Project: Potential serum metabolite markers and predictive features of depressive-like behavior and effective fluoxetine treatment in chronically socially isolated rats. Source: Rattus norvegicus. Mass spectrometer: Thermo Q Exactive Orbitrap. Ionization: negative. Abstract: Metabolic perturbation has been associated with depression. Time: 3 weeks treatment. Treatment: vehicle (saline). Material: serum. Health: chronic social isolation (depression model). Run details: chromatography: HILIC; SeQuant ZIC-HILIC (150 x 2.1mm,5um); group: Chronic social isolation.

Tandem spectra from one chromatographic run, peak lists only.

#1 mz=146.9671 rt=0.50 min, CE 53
strong (>30%): 61.9882
weak (<5%): 115.1763 135.7521 74.7828 99.9554 103.8282

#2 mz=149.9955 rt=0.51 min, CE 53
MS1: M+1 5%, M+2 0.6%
strong (>30%): 149.9956 106.0064 97.0058 112.0448

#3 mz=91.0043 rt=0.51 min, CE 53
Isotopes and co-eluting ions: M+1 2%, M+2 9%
strong (>30%): 57.7786

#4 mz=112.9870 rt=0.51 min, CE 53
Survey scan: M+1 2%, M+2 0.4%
strong (>30%): 68.9957
medium (5-30%): 74.0948 102.1191 55.9686 67.0761 60.0454

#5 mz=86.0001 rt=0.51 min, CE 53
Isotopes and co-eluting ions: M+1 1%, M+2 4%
strong (>30%): 86.0003
medium (5-30%): 80.2882 55.9903 68.5018 58.5130

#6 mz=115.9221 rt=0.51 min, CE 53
strong (>30%): 99.9267 109.1158 99.4673 85.4024 60.8823 50.7827

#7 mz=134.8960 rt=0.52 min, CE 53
strong (>30%): 134.8958 99.9268
medium (5-30%): 91.9761 77.0452 76.1045 75.8842 60.0427 63.9539 63.0760

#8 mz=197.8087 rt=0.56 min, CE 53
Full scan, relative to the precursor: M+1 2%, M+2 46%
strong (>30%): 162.8402 160.8432
medium (5-30%): 197.8098 111.9537

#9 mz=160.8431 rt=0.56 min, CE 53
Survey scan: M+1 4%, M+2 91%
strong (>30%): 160.8438
medium (5-30%): 146.9888 65.0844 101.1085 136.0559 69.9266 57.9362

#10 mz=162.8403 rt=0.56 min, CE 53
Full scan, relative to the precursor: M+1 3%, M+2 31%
strong (>30%): 162.8404
medium (5-30%): 158.8895 61.9885 108.0404

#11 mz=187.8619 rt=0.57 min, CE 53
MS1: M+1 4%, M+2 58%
strong (>30%): 141.8694 61.9882 159.8790 104.9953 179.1470
medium (5-30%): 108.1458 60.9224

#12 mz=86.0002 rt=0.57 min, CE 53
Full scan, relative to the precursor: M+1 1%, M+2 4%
strong (>30%): 69.0312 82.9899 66.0550 81.9331

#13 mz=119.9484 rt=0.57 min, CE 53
strong (>30%): 61.9883
medium (5-30%): 105.1878 86.3605 91.9759 63.8798
weak (<5%): 56.7360 51.1214

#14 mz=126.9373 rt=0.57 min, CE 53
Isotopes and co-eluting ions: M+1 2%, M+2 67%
strong (>30%): 82.9465 57.4801 51.0227
medium (5-30%): 56.7595 54.4363 53.9606

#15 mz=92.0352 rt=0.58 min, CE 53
strong (>30%): 92.0354 74.1329 75.6516 54.3082 53.8431 77.0200 81.7659

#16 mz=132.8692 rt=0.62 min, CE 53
strong (>30%): 132.8696 98.7892 106.4793 87.7512 91.1159 65.3258 61.7765 54.9374

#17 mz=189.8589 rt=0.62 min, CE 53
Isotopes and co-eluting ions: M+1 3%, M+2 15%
strong (>30%): 143.8667 61.9882 161.8780 115.0367 60.9778 116.0833 107.1480

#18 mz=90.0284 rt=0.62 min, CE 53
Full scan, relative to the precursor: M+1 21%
strong (>30%): 90.0289 61.0077 58.5071 59.7231

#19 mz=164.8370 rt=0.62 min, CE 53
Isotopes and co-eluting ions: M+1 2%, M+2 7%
strong (>30%): 164.8371 134.1454 128.5478 111.5815 134.1727 88.6823 88.1631

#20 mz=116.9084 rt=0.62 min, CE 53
strong (>30%): 99.9267
medium (5-30%): 73.0298 93.4959 67.7137 60.5814 54.2843

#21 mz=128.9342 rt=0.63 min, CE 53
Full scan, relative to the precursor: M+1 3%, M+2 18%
strong (>30%): 69.7462 73.5368 57.3497 79.9375 55.9451

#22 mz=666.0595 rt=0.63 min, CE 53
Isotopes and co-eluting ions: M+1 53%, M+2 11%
strong (>30%): 666.0605 99.9269 184.0411
medium (5-30%): 91.9734 221.0615 123.0110 436.4291 248.0497 196.8997 91.9785 655.2764 109.9355 68.0037 56.0714

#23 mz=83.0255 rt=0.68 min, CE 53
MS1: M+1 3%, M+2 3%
strong (>30%): 83.0255 64.0483 66.3106 59.9954 51.4597 50.8737

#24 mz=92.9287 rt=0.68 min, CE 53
strong (>30%): 65.0144

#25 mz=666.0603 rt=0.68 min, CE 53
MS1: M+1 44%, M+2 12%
strong (>30%): 91.9743 99.9267 184.0414
medium (5-30%): 554.1692 360.0067 65.0858 116.1208

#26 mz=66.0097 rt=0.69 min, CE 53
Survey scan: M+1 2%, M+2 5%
strong (>30%): 66.0098
medium (5-30%): 62.2885 59.5819

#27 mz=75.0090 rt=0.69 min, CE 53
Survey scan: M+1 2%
strong (>30%): 75.0092 62.6938 55.8644 60.7253

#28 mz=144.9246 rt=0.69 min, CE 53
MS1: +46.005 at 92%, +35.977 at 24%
strong (>30%): 115.9230 107.0648 67.5798 81.4388 71.1526 57.0266

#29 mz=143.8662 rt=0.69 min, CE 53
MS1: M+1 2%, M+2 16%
strong (>30%): 91.9744 95.1741 73.0916 60.5072 67.3554 63.3070

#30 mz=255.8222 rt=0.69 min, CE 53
strong (>30%): 219.8461 91.9737 150.6674 59.3310 74.4199

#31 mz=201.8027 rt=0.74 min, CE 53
strong (>30%): 110.1619 104.0043 87.7289

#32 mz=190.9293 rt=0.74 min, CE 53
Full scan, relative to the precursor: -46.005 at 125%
strong (>30%): 138.7737 120.0562 109.6564 100.7179 59.9490 63.8652

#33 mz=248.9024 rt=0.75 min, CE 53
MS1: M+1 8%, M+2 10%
strong (>30%): 248.9024
medium (5-30%): 162.0116 187.0936 184.9112

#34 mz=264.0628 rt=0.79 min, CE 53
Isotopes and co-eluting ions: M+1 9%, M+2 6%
strong (>30%): 91.9741 69.0344 184.1077 109.9329 70.0381 87.0513

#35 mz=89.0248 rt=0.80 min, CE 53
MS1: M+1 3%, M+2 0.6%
strong (>30%): 89.0251
weak (<5%): 71.0139 87.0093 77.0065 74.9696

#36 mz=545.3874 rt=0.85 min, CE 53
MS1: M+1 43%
strong (>30%): 96.9610
medium (5-30%): 91.9745 79.9578 545.3881 180.8392

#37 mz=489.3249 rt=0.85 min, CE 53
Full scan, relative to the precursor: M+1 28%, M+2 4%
strong (>30%): 96.9611
medium (5-30%): 489.3254 79.9578 95.9532
weak (<5%): 409.3693

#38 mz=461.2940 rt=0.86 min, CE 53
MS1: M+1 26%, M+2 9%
strong (>30%): 96.9611 461.2948
medium (5-30%): 79.9577 95.9532
weak (<5%): 381.3376

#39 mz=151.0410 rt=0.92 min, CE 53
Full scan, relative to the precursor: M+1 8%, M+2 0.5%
strong (>30%): 137.0213 109.0265 93.0310 96.0180
medium (5-30%): 95.0149 92.0276 136.0176 108.0229 92.0226 128.1394 124.0141

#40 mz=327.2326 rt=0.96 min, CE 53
strong (>30%): 119.0517 185.0081 81.9536
medium (5-30%): 79.9577 133.0675 199.0244 184.0161 198.0322 120.0550 183.0137 91.9768 121.0580 231.7877 305.0831 106.0490 52.9454

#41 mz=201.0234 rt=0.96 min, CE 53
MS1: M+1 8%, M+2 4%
strong (>30%): 121.0673 201.0235 79.9577
medium (5-30%): 106.0437
weak (<5%): 80.9656

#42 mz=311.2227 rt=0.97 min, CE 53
strong (>30%): 183.0129 119.0515 79.9576
medium (5-30%): 311.2220 197.0286 249.2227 133.0671
weak (<5%): 170.0050 184.0208 293.2124

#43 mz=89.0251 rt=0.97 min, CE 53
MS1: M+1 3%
strong (>30%): 89.0250
weak (<5%): 87.0095 71.0138 73.5752

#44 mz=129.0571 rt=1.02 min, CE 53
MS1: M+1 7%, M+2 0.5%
strong (>30%): 129.0572
medium (5-30%): 84.9436 85.0303
weak (<5%): 101.0619 109.0116 51.0130

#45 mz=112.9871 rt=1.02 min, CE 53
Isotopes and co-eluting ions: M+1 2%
strong (>30%): 68.9958
weak (<5%): 112.9870

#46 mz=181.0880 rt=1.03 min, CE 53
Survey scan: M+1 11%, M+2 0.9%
strong (>30%): 137.0985
medium (5-30%): 181.0879 69.0345

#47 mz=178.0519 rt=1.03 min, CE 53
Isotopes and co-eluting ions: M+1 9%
strong (>30%): 134.0626 178.0520
medium (5-30%): 132.0469
weak (<5%): 148.9378 168.0103

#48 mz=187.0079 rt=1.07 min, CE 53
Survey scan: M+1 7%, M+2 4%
strong (>30%): 107.0516
medium (5-30%): 187.0083 79.9577
weak (<5%): 91.9735 106.0435 64.0553

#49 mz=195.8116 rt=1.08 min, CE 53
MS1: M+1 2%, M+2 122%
strong (>30%): 160.8432 195.8118
weak (<5%): 65.5631 97.8502 65.2635 72.6737

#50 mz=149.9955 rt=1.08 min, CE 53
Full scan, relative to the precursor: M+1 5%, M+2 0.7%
strong (>30%): 149.9957 106.0059
medium (5-30%): 142.1622 85.9836 83.8769 83.0737

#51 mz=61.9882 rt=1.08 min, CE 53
strong (>30%): 61.9882

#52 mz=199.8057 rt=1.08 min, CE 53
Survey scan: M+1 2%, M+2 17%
strong (>30%): 162.8405 164.8372 199.8060
medium (5-30%): 91.9756

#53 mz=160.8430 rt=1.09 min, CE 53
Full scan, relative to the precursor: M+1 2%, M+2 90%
strong (>30%): 160.8435
medium (5-30%): 91.9762 156.5766 126.7190 78.2508 53.7104 52.0729

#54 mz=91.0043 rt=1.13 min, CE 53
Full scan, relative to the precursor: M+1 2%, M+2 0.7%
strong (>30%): 86.6275 74.4441 58.8442 55.2280 55.5573

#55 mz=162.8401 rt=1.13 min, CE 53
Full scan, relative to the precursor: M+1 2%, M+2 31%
strong (>30%): 162.8405
medium (5-30%): 130.2499 68.9601 122.4611 95.4026 61.5157 62.3590

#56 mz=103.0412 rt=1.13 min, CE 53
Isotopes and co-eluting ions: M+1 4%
strong (>30%): 59.0136 73.0294 103.0415 91.9730
medium (5-30%): 68.9632

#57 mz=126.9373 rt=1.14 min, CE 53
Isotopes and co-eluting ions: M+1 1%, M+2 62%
strong (>30%): 82.9466 108.8570 51.0517 63.9991

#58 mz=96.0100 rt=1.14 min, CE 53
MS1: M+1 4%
strong (>30%): 68.0142 50.0032
medium (5-30%): 91.9750 96.0102 55.9883

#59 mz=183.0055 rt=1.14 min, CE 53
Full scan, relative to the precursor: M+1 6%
strong (>30%): 183.0056 91.9742 150.8358 143.1673

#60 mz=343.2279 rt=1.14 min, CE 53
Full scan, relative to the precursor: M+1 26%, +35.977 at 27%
strong (>30%): 91.9745 343.2288 71.0504 195.9072 139.1726 106.9610 247.8227 62.0774
